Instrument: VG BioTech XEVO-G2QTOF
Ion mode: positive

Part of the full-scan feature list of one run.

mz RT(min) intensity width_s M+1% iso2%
135.118 4.52 1.5e2 3 - -
119.084 4.53 5.8e1 4 - -
209.091 4.60 8.9e1 2 - -
608.289 4.62 2.6e3 3 35 10
590.279 4.62 2.5e3 3 37 -
169.085 4.62 5.2e2 3 - -
265.161 4.62 4.3e2 3 - -
171.080 4.62 3.6e2 3 - -
123.083 4.62 1.8e2 3 - -
405.188 4.62 1.8e2 3 - -
592.262 4.62 1.7e2 3 - -
149.096 4.62 1.3e2 3 - -
125.097 4.62 1.2e2 3 - -
315.136 4.62 9.8e1 3 - -
611.305 4.62 6.8e1 4 - -
301.156 4.62 4.7e1 3 - -
173.097 4.63 2.6e2 3 - -
423.205 4.63 1.6e2 3 - -
266.156 4.63 1.0e2 4 - -
235.117 4.63 6.7e1 3 - -
174.108 4.63 2.2e1 3 - -
161.099 4.63 2.2e1 3 - -
263.148 4.64 1.7e2 3 - -
209.099 4.64 5.8e1 3 - -
174.097 4.65 5.0e1 3 - -
265.162 4.68 6.3e1 1 - -
737.332 4.73 9.0e2 3 - -
721.325 4.73 6.3e1 3 - -
193.158 4.87 9.2e2 3 - -
109.101 4.87 3.2e2 6 - -
212.170 4.87 2.7e2 4 - -
137.098 4.87 9.3e1 3 - -
149.130 4.87 6.1e1 3 - -
123.079 4.87 4.1e1 6 - -
211.170 4.88 2.0e3 3 - -
135.117 4.88 7.4e2 4 14 -
459.223 4.88 5.4e2 3 - -
119.087 4.88 3.0e2 3 - -
461.226 4.88 1.2e2 2 - -
151.150 4.88 1.0e2 3 - -
121.100 4.88 4.1e1 3 - -
175.149 4.89 5.2e2 3 - -
133.103 4.89 1.3e2 4 - -
95.086 4.89 5.6e1 3 - -
137.094 4.89 1.6e2 3 - -
194.162 4.91 1.3e2 4 - -
753.327 5.04 7.0e2 3 - -
591.307 5.19 2.2e1 2 - -
573.276 5.20 9.9e1 2 - -
590.280 5.23 2.7e3 4 30 -
173.096 5.23 2.9e2 4 - -
123.079 5.23 1.9e2 4 - -
181.099 5.23 6.0e1 5 - -
422.201 5.25 3.4e3 4 - -
608.290 5.25 3.2e3 4 34 -
122.027 5.25 1.6e3 4 4 -
169.086 5.25 1.1e3 4 - -
283.168 5.25 7.2e2 4 - -
265.160 5.25 6.6e2 4 - -
171.076 5.25 1.9e2 4 - -
415.220 5.28 3.8e1 5 - -
776.337 5.30 4.7e2 1 - -
123.081 5.34 1.2e2 3 - -
720.312 5.36 4.7e2 4 - -
720.338 5.37 1.6e2 5 - -
122.027 5.37 1.5e2 3 - -
425.238 5.37 7.4e1 5 - -
737.332 5.38 5.6e3 4 39 14
719.322 5.38 1.4e3 3 - -
169.085 5.38 2.5e2 5 - -
590.270 5.38 9.2e1 5 - -
125.099 5.41 7.1e1 5 - -
125.058 5.53 1.9e2 6 - -
125.093 5.53 1.3e2 8 - -
195.117 5.53 6.3e1 6 - -
169.086 5.55 1.6e3 7 - -
123.079 5.56 3.3e2 6 - -
107.086 5.56 3.8e1 3 - -
107.089 5.79 5.0e1 6 - -
567.226 5.80 2.7e3 10 32 10
151.074 5.80 8.4e1 11 - -
169.086 5.81 2.9e3 10 - -
123.080 5.81 4.1e2 7 - -
283.169 5.81 1.6e2 7 - -
147.117 5.81 9.1e1 8 - -
469.270 5.81 8.8e1 4 - -
239.142 5.81 7.5e1 5 - -
263.149 5.81 7.4e1 5 - -
97.063 5.81 5.8e1 8 - -
514.198 5.81 4.8e1 4 - -
433.229 5.83 2.1e2 5 - -
125.060 5.83 1.2e2 11 - -
125.097 5.86 3.1e2 9 - -
170.089 5.86 3.1e2 11 - -
265.158 5.86 1.9e2 9 - -
381.129 5.86 1.5e2 11 - -
433.244 5.86 1.4e2 8 - -
237.131 5.86 6.2e1 9 - -
191.106 5.86 4.7e1 9 - -
225.127 5.86 4.1e1 5 - -
